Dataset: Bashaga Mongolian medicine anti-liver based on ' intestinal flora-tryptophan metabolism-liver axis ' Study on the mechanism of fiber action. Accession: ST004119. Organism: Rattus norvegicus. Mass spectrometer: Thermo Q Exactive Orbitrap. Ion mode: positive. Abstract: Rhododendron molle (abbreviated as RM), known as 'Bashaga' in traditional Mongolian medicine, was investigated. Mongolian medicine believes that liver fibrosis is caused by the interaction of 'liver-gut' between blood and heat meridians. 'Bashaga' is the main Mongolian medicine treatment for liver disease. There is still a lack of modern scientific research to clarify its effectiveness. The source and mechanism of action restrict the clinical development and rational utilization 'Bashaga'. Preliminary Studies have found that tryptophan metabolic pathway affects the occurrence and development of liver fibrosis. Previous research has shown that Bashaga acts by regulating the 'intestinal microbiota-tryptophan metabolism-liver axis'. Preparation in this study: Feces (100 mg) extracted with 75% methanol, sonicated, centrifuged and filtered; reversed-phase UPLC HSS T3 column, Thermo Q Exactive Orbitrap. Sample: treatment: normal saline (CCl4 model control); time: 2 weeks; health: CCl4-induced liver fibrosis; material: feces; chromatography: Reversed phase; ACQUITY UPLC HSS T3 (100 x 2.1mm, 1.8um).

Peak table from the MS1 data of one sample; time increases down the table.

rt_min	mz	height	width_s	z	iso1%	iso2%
7.74	133.101	4.9e5	11	-	-	-
7.74	149.133	3.9e5	11	-	-	-
7.74	161.133	3.8e5	13	-	-	-
7.74	132.035	3.4e5	37	-	-	-
7.74	163.148	3.3e5	15	-	-	-
7.74	135.117	2.6e5	30	-	-	-
7.74	515.335	1.8e5	13	-	-	-
7.74	153.128	1.7e5	7	-	-	-
7.74	326.288	1.5e5	15	-	-	-
7.74	475.342	1.3e5	26	-	-	-
7.78	365.269	1.3e6	9	-	-	-
7.78	599.394	1.1e6	9	1	35	-
7.78	320.105	1.0e6	17	-	-	-
7.78	716.442	8.9e5	15	1	38	-
7.78	482.361	5.9e5	9	-	-	-
7.78	621.376	4.9e5	9	-	-	-
7.78	528.411	3.8e5	7	-	-	-
7.78	417.314	2.6e5	9	-	-	-
7.78	481.349	1.7e5	11	-	-	-
7.78	423.290	1.4e5	9	-	-	-
7.81	337.237	1.7e6	9	-	-	-
7.81	249.185	1.4e6	9	-	-	-
7.81	608.431	1.0e6	9	1	43	-
7.81	319.097	7.2e5	13	-	-	-
7.81	278.220	5.5e5	22	-	-	-
7.81	484.385	5.1e5	7	-	-	-
7.81	305.211	3.8e5	9	-	-	-
7.81	407.316	2.8e5	9	-	-	-
7.81	373.238	2.4e5	13	-	-	-
7.81	265.180	2.2e5	20	-	-	-
7.81	429.337	2.0e5	44	-	-	-
7.85	109.023	2.0e6	9	1	8	6
7.85	158.962	1.1e6	9	-	-	-
7.85	141.959	9.2e5	9	-	-	-
7.85	440.359	5.4e5	13	-	-	-
7.85	130.534	3.7e5	20	-	-	-
7.85	199.976	3.4e5	13	-	-	-
7.85	674.468	2.1e5	13	-	-	-
7.85	167.999	1.8e5	65	-	-	-
7.85	181.978	1.7e5	44	-	-	-
7.85	437.306	1.5e5	30	-	-	-
7.85	267.979	1.5e5	22	-	-	-
7.85	131.975	1.4e5	15	-	-	-
7.88	291.253	3.9e5	9	-	-	-
7.88	396.332	3.7e5	7	-	-	-
7.88	313.235	2.9e5	9	-	-	-
7.92	455.352	2.0e6	9	1	28	-
7.92	441.300	1.6e6	9	1	29	-
7.92	359.295	8.0e5	13	-	-	-
7.92	437.342	7.2e5	11	1	39	-
7.92	309.243	6.8e5	39	1	20	-
7.92	312.253	6.4e5	15	-	-	-
7.92	630.442	5.2e5	7	-	-	-
7.92	377.269	4.4e5	11	-	-	-
7.92	373.274	3.8e5	35	-	-	-
7.92	786.449	3.8e5	26	1	31	-
7.92	499.340	3.5e5	17	-	-	-
7.92	312.363	3.4e5	15	-	-	-
7.92	455.316	3.1e5	20	-	-	-
7.92	466.331	3.1e5	13	-	-	-
7.92	378.232	2.8e5	13	-	-	-
7.92	181.159	2.4e5	24	-	-	-
7.92	139.112	1.7e5	22	-	-	-
7.96	330.264	1.7e6	9	1	20	-
7.96	355.178	1.5e6	9	-	-	-
7.96	453.337	1.3e6	9	1	31	-
7.96	317.209	8.4e5	11	-	-	-
7.96	396.205	8.0e5	9	-	-	-
7.96	353.178	6.9e5	11	1	20	-
7.96	394.204	5.6e5	9	-	-	-
7.96	439.321	5.5e5	26	1	46	-
7.96	293.248	5.5e5	13	-	-	-
7.96	179.143	4.7e5	22	-	-	-
7.96	357.173	4.7e5	9	-	-	-
7.96	197.154	3.9e5	11	-	-	-
7.96	329.269	3.8e5	9	-	-	-
7.96	147.117	3.3e5	11	-	-	-
7.96	165.128	3.2e5	24	-	-	-
7.96	167.143	3.1e5	11	-	-	-
7.96	211.170	3.0e5	11	-	-	-
7.96	225.185	3.0e5	11	-	-	-
7.96	199.170	2.8e5	11	-	-	-
7.96	151.112	2.4e5	22	-	-	-
7.96	185.154	2.4e5	13	-	-	-
7.96	111.117	2.2e5	11	-	-	-
7.96	221.226	2.1e5	15	-	-	-
7.96	183.138	2.0e5	11	-	-	-
7.96	679.475	1.8e5	30	-	-	-
7.96	125.133	1.7e5	9	-	-	-
7.96	123.080	1.6e5	17	-	-	-
7.96	137.096	1.5e5	17	-	-	-
7.96	395.294	1.5e5	13	-	-	-
7.96	384.238	1.4e5	59	-	-	-
7.96	155.107	1.4e5	48	-	-	-
7.96	157.123	1.4e5	9	-	-	-
7.96	248.150	1.3e5	68	-	-	-
7.99	435.326	5.6e5	9	-	-	-
7.99	498.283	4.4e5	11	-	-	-
7.99	327.232	1.5e5	11	-	-	-
7.99	421.310	1.2e5	17	-	-	-
